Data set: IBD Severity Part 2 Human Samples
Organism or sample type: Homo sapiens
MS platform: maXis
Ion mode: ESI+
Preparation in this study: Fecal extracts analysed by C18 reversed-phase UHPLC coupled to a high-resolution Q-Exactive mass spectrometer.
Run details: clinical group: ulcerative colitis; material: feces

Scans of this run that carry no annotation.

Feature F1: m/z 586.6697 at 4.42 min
strong (>30%): 89.0591 133.0859 144.0759 166.0897 177.1119 584.6547 584.9848
medium (5-30%): 87.0422 124.0799 155.0997 167.0943 188.1016 190.1176 232.1274 254.1447 255.1051 309.1939 393.2121

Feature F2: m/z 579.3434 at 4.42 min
strong (>30%): 89.0590 133.0849 177.1121
medium (5-30%): 102.0689 117.0890 124.0800 144.0762 155.0993 166.0893 168.1068 188.1010 210.1170 221.1348 232.1275 276.1517 283.1728 570.3279 576.9658

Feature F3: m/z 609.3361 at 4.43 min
strong (>30%): 180.1019 303.1714
medium (5-30%): 124.0763 181.1048 287.1404 301.1524 304.1716 347.1631 484.2329
weak (<5%): 174.0712 177.1135 313.1499 357.1822 458.9150 482.2063 485.2430 508.7708 562.6290

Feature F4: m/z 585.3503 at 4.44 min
strong (>30%): 89.0591 133.0849 144.0755 166.0884 177.1109
medium (5-30%): 80.0546 87.0441 102.0684 117.0887 131.0722 134.0876 146.0924 155.0990 164.1000 188.1024 210.1164 221.1385 283.1778

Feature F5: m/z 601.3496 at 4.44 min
strong (>30%): 89.0598 124.0812 133.0857 144.0761 166.0893 177.1132 221.1357 599.3262 599.6617
medium (5-30%): 87.0427 102.0664 134.0892 178.1139 188.1024 232.1295 254.1434 393.2131 419.2201

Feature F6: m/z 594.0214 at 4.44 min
strong (>30%): 89.0591 102.0668 133.0850 177.1116
medium (5-30%): 73.0650 124.0790 131.0688 144.0763 146.0919 155.0997 166.0900 188.1029 199.1244 210.1183 221.1187 221.1391 232.1272 254.1428

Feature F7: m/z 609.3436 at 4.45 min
strong (>30%): 180.1021 303.1705
medium (5-30%): 89.0590 124.0790 133.0860 144.0788 177.1120 181.1049 182.0810 304.1737 484.2473
weak (<5%): 143.0655 166.0901 188.1035 218.0981 317.1500 482.2361 525.2890

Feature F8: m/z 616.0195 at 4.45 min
strong (>30%): 133.0843 144.0766 166.0891 177.1121 188.1055 232.1328 254.1418 614.0043 614.3305
medium (5-30%): 180.1001 210.1166 235.7974 276.1546 303.1661 309.1971 520.0117 609.0269 613.3801

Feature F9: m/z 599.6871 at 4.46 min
strong (>30%): 89.0590 133.0854 144.0773 166.0894 177.1110
medium (5-30%): 87.0437 102.0686 124.0806 146.0945 155.1005 188.1014 199.1275 210.1151 221.1360 232.1270 551.3028 569.3030 596.6517

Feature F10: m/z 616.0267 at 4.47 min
strong (>30%): 89.0589 133.0860 144.0766 166.0895 177.1109
medium (5-30%): 87.0439 102.0657 117.0925 124.0817 155.1011 188.1027 190.1193 210.1152 221.1374 232.1298 254.1407 614.0065 614.3354

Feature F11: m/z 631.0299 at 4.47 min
strong (>30%): 133.0862 166.0904 177.1129 188.1022 327.1314 329.1478 613.3418 628.6764 629.0184 629.2877 629.3530
medium (5-30%): 144.0762 235.7914 254.1418 265.1635 330.1467 628.2272 628.2736

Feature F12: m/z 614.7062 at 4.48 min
strong (>30%): 89.0594 133.0853 166.0889 177.1107
medium (5-30%): 87.0424 124.0807 134.0903 144.0769 146.0939 155.1006 180.1023 188.1018 199.1245 210.1151 221.1356 232.1313 303.1654 304.1723

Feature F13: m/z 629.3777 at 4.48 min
strong (>30%): 133.0856 166.0891
medium (5-30%): 80.0535 89.0579 134.0898 144.0761 177.1133 180.1020 188.1028 192.1008 221.1385 232.1324 243.1525 298.1733 325.1461 329.1532 503.2518 613.6420

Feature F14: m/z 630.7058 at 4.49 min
strong (>30%): 89.0590 133.0841 166.0888 177.1113
medium (5-30%): 102.0670 117.0882 124.0764 144.0755 146.0917 155.0975 178.1134 188.1029 199.1226 210.1129 221.1376 222.1395 232.1277 329.1465

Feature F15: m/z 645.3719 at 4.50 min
strong (>30%): 89.0589 133.0839 144.0743 166.0863 177.1099 188.1005 210.1139 221.1174 254.1424 643.3450 643.6818
medium (5-30%): 124.0782 232.1244 309.1867 331.1681 425.2119 551.8280 643.2047

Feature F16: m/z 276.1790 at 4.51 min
strong (>30%): 215.0825 216.0892
medium (5-30%): 84.0794 115.0518 153.0663 178.0746 190.0738 191.0820 202.0755 203.0816 204.0893 205.0974 217.0933 228.0900 229.0974 231.1129
weak (<5%): 192.0857 230.1035

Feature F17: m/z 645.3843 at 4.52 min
strong (>30%): 89.0568 133.0832 166.0856 177.1087
medium (5-30%): 90.0640 102.0643 124.0769 144.0738 146.0922 155.0953 175.0906 188.1010 210.1168 221.1352 232.1234 254.1384 569.2900 643.6754

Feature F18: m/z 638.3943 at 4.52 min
strong (>30%): 89.0578 124.0785 133.0840 177.1104
medium (5-30%): 87.0428 102.0656 111.0698 113.0602 146.0890 155.0981 166.0872 178.1091 188.0969 199.1217 221.1369 232.1239 265.1579 636.3304

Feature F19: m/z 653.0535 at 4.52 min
strong (>30%): 133.0829 155.0954 177.1095
medium (5-30%): 80.0530 89.0588 111.0704 124.0795 144.0738 146.0925 166.0877 175.0891 188.1003 199.1198 210.1119 221.1347 232.1260 243.1442 254.1377

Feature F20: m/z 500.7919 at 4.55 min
strong (>30%): 89.0584 102.0669 133.0844
medium (5-30%): 73.0267 80.0539 87.0430 111.0700 124.0785 134.0871 143.0671 144.0753 146.0917 155.0997 177.1096 221.1393 437.2318 467.2001 499.2594

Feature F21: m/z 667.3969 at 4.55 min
strong (>30%): 89.0585 124.0796 133.0844 146.0925 155.0964 177.1104 221.1375
medium (5-30%): 80.0518 87.0427 117.0902 131.0672 144.0741 166.0869 175.0909 199.1214 265.1601 298.1661 665.3063

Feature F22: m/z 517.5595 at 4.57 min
strong (>30%): 89.0594 102.0665 133.0856 144.0771 177.1132
medium (5-30%): 73.0270 80.0544 124.0802 146.0950 166.0914 168.1062 175.0884 188.1052 199.1251 210.1166 221.1407 232.1302 310.1812

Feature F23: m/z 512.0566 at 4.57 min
strong (>30%): 89.0594 124.0787 133.0856 177.1117
medium (5-30%): 73.0278 74.0286 80.0545 87.0448 102.0677 120.0788 134.0917 144.0757 146.0939 155.0986 166.0885 188.1035 221.1391 295.1566

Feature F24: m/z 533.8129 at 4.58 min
strong (>30%): 89.0593 124.0812 133.0854 144.0775 166.0901 177.1115
medium (5-30%): 73.0289 80.0536 102.0676 134.0882 137.0640 146.0915 155.0964 188.1027 199.1261 210.1153 221.1373 532.2880

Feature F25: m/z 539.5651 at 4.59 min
strong (>30%): 89.0598 133.0855 144.0774 166.0892 177.1115 188.1046
medium (5-30%): 80.0525 102.0685 124.0817 146.0954 155.0983 199.1241 210.1158 221.1367 232.1283 235.7900 254.1395 298.1634

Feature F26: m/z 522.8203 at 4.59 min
strong (>30%): 89.0592 102.0664 124.0799 133.0855 146.0930 177.1112
medium (5-30%): 73.0286 80.0540 87.0434 111.0726 131.0691 144.0755 166.0874 175.1010 190.1190 210.1110 221.1399 232.1305

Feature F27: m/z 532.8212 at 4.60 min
strong (>30%): 89.0595 102.0674 124.0803 133.0854 177.1111
medium (5-30%): 73.0285 80.0552 111.0744 134.0891 137.0635 144.0763 146.0943 155.0994 166.0896 168.1067 188.1050 199.1270 221.1381

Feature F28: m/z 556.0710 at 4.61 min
strong (>30%): 89.0591 133.0859 144.0772 166.0900 177.1119 188.1020 210.1161 554.3001
medium (5-30%): 87.0430 102.0674 117.0902 124.0809 137.0614 146.0902 221.1391 232.1278 254.1445 554.5555

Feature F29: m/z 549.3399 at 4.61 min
strong (>30%): 89.0595 102.0671 133.0858 144.0760 177.1120
medium (5-30%): 87.0436 124.0802 146.0924 155.0984 166.0897 168.1069 188.1017 221.1388 232.1291 299.1744 300.1832 547.3246 549.3450

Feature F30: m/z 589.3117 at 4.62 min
strong (>30%): 464.2182 465.2224 466.2319
medium (5-30%): 299.1407 300.1365 346.2003 348.2051 392.1980 405.2042 406.2086 421.2388 462.1974 463.2080 467.2447
weak (<5%): 262.1222 333.1901 445.2007 447.2226
